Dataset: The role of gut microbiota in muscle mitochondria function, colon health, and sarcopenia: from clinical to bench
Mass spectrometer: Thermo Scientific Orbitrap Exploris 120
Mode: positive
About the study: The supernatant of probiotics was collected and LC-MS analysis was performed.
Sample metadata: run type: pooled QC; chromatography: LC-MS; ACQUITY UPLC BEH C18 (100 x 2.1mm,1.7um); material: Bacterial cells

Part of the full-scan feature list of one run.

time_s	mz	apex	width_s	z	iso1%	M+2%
147	340.2	1.2e6	15	-	-	-
147	815.5	1.1e6	10	-	-	-
147	837.0	9.1e5	10	-	-	-
147	421.2	8.3e5	6	-	-	-
147	89.5	7.7e5	9	-	-	-
147	859.0	7.6e5	8	-	-	-
147	91.9	7.4e5	11	-	-	-
147	155.1	7.3e5	3	-	-	-
147	197.1	6.5e5	7	-	-	-
148	91.8	1.5e6	9	-	-	-
148	793.4	1.1e6	8	-	-	-
148	181.1	6.8e5	8	-	-	-
148	829.5	6.6e5	7	-	-	-
148	708.4	5.7e5	5	-	-	-
148	130.1	5.3e5	9	-	-	-
148	188.2	5.0e5	11	-	-	-
148	187.1	4.4e5	7	-	-	-
148	274.2	2.4e6	3	-	-	-
148	548.3	1.7e6	4	1	44	-
148	306.1	1.4e6	3	-	-	-
148	771.9	9.9e5	8	-	-	-
148	391.2	9.9e5	5	-	-	-
148	395.2	6.6e5	9	-	-	-
148	774.0	6.1e5	6	-	-	-
148	680.3	4.8e5	5	-	-	-
149	221.1	3.4e6	4	-	-	-
149	740.5	1.8e6	5	1	50	-
149	394.2	1.2e6	9	-	-	-
149	639.3	1.1e6	5	-	-	-
149	94.3	1.0e6	7	-	-	-
149	758.5	5.3e5	7	-	-	-
150	850.0	5.1e6	9	-	-	-
150	572.7	4.5e6	9	-	-	-
150	216.1	3.9e6	3	-	-	-
150	199.1	3.7e6	5	-	-	-
150	587.4	3.7e6	9	-	-	-
150	483.2	3.2e6	5	-	-	-
150	457.2	3.1e6	3	-	-	-
150	314.2	2.6e6	3	-	-	-
150	269.2	2.5e6	3	-	-	-
150	287.2	2.5e6	3	-	-	-
150	373.2	1.9e6	7	-	-	-
150	828.5	1.8e6	5	-	-	-
150	573.1	1.5e6	9	-	-	-
150	413.3	1.4e6	13	-	-	-
150	238.1	1.4e6	3	-	-	-
150	514.3	1.2e6	3	-	-	-
150	576.3	7.7e5	4	-	-	-
150	859.5	6.8e5	5	-	-	-
150	816.4	4.5e5	7	-	-	-
150	99.1	3.0e6	7	-	-	-
150	173.1	1.0e6	3	-	-	-
150	79.6	8.4e5	4	-	-	-
150	176.1	7.4e5	4	-	-	-
150	381.2	5.4e5	3	-	-	-
151	116.1	2.2e6	4	-	-	-
151	754.4	1.4e6	5	1	55	-
151	334.1	1.0e6	3	-	-	-
151	153.1	1.0e6	5	-	-	-
152	616.4	6.5e6	7	-	-	-
152	613.4	6.0e6	3	1	29	-
152	655.4	4.3e6	4	1	33	-
152	276.1	3.8e6	3	-	-	-
152	431.2	3.6e6	5	1	19	-
152	649.3	3.4e6	9	-	-	-
152	350.2	3.4e6	4	1	24	-
152	747.4	2.9e6	4	1	53	-
152	806.5	2.3e6	9	-	-	-
152	463.3	1.6e6	9	1	44	-
152	802.5	1.5e6	4	-	-	-
152	960.5	1.2e6	3	1	54	-
152	530.3	1.1e6	7	-	-	-
152	366.2	8.8e5	4	-	-	-
152	96.7	7.7e5	9	-	-	-
152	127.1	5.9e6	11	1	6	-
152	791.5	5.6e6	3	1	41	-
152	631.1	4.9e6	6	-	-	-
152	423.2	4.1e6	4	1	21	-
152	645.7	3.5e6	6	-	-	-
152	251.1	2.8e6	3	-	-	-
152	215.1	2.7e6	3	-	-	-
152	511.3	2.5e6	3	-	-	-
152	246.2	2.1e6	3	-	-	-
152	344.2	2.0e6	3	1	16	-
152	916.1	1.6e6	7	-	-	-
152	677.4	9.8e5	3	-	-	-
152	85.5	8.5e5	3	-	-	-
152	960.1	7.9e5	5	-	-	-
152	757.5	5.0e5	4	-	-	-
152	102.1	4.4e5	5	-	-	-
153	645.4	5.9e6	6	-	-	-
153	645.1	5.1e6	7	-	-	-
153	443.2	2.6e6	3	1	22	-
153	958.6	2.3e6	7	-	-	-
153	392.2	1.1e6	4	-	-	-
153	551.3	9.9e5	9	-	-	-
153	272.2	6.7e5	6	-	-	-
153	790.4	3.0e6	7	-	-	-
153	799.5	1.6e6	5	1	38	-
153	980.6	1.3e6	7	-	-	-
153	578.3	1.2e6	3	-	-	-
153	1003.1	7.1e5	7	-	-	-
153	239.1	6.2e5	11	-	-	-
153	532.3	5.3e5	9	-	-	-
154	182.1	2.3e6	4	-	-	-
154	516.3	2.1e6	3	1	27	-
154	185.1	9.0e5	13	-	-	-
154	236.1	5.4e5	5	-	-	-
155	217.1	4.7e6	3	-	-	-
155	227.1	3.6e6	3	-	-	-
155	194.2	2.2e6	4	-	-	-
155	674.7	2.0e6	7	-	-	-
155	581.4	1.9e6	5	1	25	-
155	674.4	1.7e6	7	-	-	-
155	300.2	1.7e6	2	-	-	-
155	222.2	1.2e6	3	-	-	-
155	193.1	1.0e6	5	-	-	-
155	174.1	8.3e5	5	-	-	-
155	689.8	6.9e5	3	-	-	-
155	936.6	5.3e6	7	1	49	-
155	937.1	4.8e6	7	1	24	-
155	513.3	4.0e6	4	1	39	-
155	288.2	3.8e6	4	-	-	-
155	660.1	3.6e6	6	-	-	-
155	659.7	3.4e6	6	1	20	-
155	187.1	2.8e6	3	-	-	-
155	631.4	2.6e6	7	-	-	-
155	959.1	2.4e6	7	-	-	-
155	320.2	2.3e6	3	-	-	-
155	660.4	1.9e6	9	-	-	-
155	646.1	1.6e6	6	-	-	-
155	981.1	1.6e6	7	1	25	-
155	990.5	1.5e6	3	1	60	-
155	959.6	1.4e6	9	-	-	-
155	524.3	1.4e6	4	1	36	-
155	421.2	1.3e6	5	1	31	-
155	726.4	1.3e6	3	-	-	-
155	310.2	1.2e6	3	-	-	-
155	704.1	1.2e6	4	-	-	-
155	675.1	1.2e6	7	-	-	-
155	689.1	1.2e6	3	-	-	-
155	665.3	1.0e6	3	1	33	-
155	286.2	8.7e5	3	-	-	-
155	981.6	8.0e5	7	-	-	-
155	704.4	7.2e5	5	-	-	-
155	1012.5	7.0e5	4	-	-	-
155	223.1	6.0e5	4	-	-	-
155	336.2	5.2e5	4	-	-	-
155	437.2	5.2e5	4	-	-	-
155	267.1	4.8e5	5	-	-	-
156	268.1	6.0e6	4	-	-	-
156	393.2	5.4e6	3	-	-	-
156	609.4	3.0e6	3	1	37	-
156	165.1	5.0e5	4	-	-	-
156	718.8	4.8e5	5	-	-	-
157	382.2	4.8e6	4	1	23	-
157	338.2	2.2e6	4	-	-	-
157	389.2	2.1e6	5	-	-	-
157	678.4	1.8e6	3	1	29	-
157	788.5	1.2e6	4	1	66	-
157	560.3	1.1e6	3	-	-	-
157	402.2	8.2e5	3	-	-	-
157	411.3	8.2e5	9	-	-	-
157	465.2	7.6e5	4	-	-	-
157	774.4	5.8e5	3	-	-	-
157	355.2	4.9e5	3	-	-	-
157	304.2	5.3e6	3	1	13	-
157	259.2	4.6e6	3	-	-	-
157	131.1	4.3e6	5	-	-	-
157	379.2	4.0e6	6	1	15	26
157	458.2	3.9e6	2	1	23	-
157	509.3	3.8e6	3	1	30	-
157	103.1	3.4e6	3	-	-	-
157	742.4	3.4e6	3	1	56	-
157	643.4	2.6e6	4	1	30	-
157	72.1	2.5e6	3	-	-	-
157	274.2	2.2e6	9	1	18	-
157	602.3	2.1e6	5	1	56	-
157	417.2	2.0e6	8	-	-	-
157	400.3	1.8e6	6	-	-	-
157	262.1	1.7e6	5	-	-	-
157	326.2	1.6e6	3	-	-	-
157	273.1	1.4e6	3	-	-	-
157	313.1	1.2e6	3	-	-	-
157	270.1	1.2e6	4	-	-	-
157	661.3	1.2e6	3	-	-	-
157	311.2	1.1e6	3	-	-	-
157	540.3	1.1e6	7	-	-	-
157	272.2	1.0e6	3	-	-	-
157	333.2	9.8e5	3	-	-	-
157	484.3	8.8e5	3	-	-	-
157	547.3	8.8e5	4	-	-	-
157	107.0	8.5e5	3	-	-	-
157	472.3	8.1e5	3	-	-	-
157	451.2	8.1e5	2	-	-	-
157	523.2	7.8e5	5	-	-	-
157	838.5	7.8e5	3	-	-	-
157	366.2	6.6e5	3	-	-	-
157	505.3	6.3e5	7	-	-	-
157	430.3	6.2e5	15	-	-	-
